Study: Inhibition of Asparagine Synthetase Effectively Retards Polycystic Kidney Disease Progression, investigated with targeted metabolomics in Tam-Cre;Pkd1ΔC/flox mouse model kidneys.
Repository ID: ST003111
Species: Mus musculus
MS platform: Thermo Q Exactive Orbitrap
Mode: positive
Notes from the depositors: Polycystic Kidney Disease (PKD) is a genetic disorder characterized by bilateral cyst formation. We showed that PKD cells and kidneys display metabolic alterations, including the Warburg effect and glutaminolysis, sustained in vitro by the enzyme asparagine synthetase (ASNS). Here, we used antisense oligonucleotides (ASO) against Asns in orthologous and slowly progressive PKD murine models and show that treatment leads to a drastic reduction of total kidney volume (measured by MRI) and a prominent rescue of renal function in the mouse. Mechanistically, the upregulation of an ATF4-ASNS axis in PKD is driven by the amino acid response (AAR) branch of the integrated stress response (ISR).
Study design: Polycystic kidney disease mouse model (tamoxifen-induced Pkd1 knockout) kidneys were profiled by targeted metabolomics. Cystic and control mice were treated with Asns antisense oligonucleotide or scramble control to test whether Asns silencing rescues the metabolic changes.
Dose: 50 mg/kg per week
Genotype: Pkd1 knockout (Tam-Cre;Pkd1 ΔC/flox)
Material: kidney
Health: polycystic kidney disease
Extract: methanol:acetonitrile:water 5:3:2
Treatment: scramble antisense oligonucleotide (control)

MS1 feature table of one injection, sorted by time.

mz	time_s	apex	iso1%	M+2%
242.623	35	1.8e5	-	-
139.527	35	1.5e5	-	-
103.051	35	1.3e5	-	-
103.561	35	1.3e5	-	-
185.103	35	1.3e5	-	-
164.067	35	1.1e5	-	-
260.142	35	1.1e5	-	-
200.103	35	1.0e5	-	-
103.548	35	9.6e4	-	-
92.043	35	9.4e4	-	-
172.045	35	7.9e4	-	-
265.016	36	1.5e6	25	30
113.964	36	1.2e6	-	-
82.014	36	6.3e5	14	16
149.597	36	6.1e5	-	-
111.010	36	5.3e5	-	-
97.053	36	2.9e5	-	-
204.134	36	2.9e5	-	-
112.112	36	2.4e5	-	-
85.045	36	2.2e5	-	-
97.055	36	2.1e5	-	-
65.073	36	2.0e5	-	-
116.574	36	1.8e5	-	-
112.087	36	1.8e5	-	-
203.467	36	1.8e5	-	-
215.103	36	1.8e5	-	-
165.051	36	1.8e5	-	-
82.039	36	1.6e5	-	-
194.124	36	1.5e5	-	-
218.984	36	1.5e5	-	-
109.579	36	1.4e5	-	-
92.541	36	1.4e5	-	-
142.035	36	1.3e5	-	-
129.594	36	1.2e5	-	-
193.113	36	1.1e5	-	-
262.151	36	1.0e5	-	-
191.116	36	1.0e5	-	-
195.025	36	9.8e4	-	-
148.027	36	8.8e4	-	-
90.047	36	8.6e4	-	-
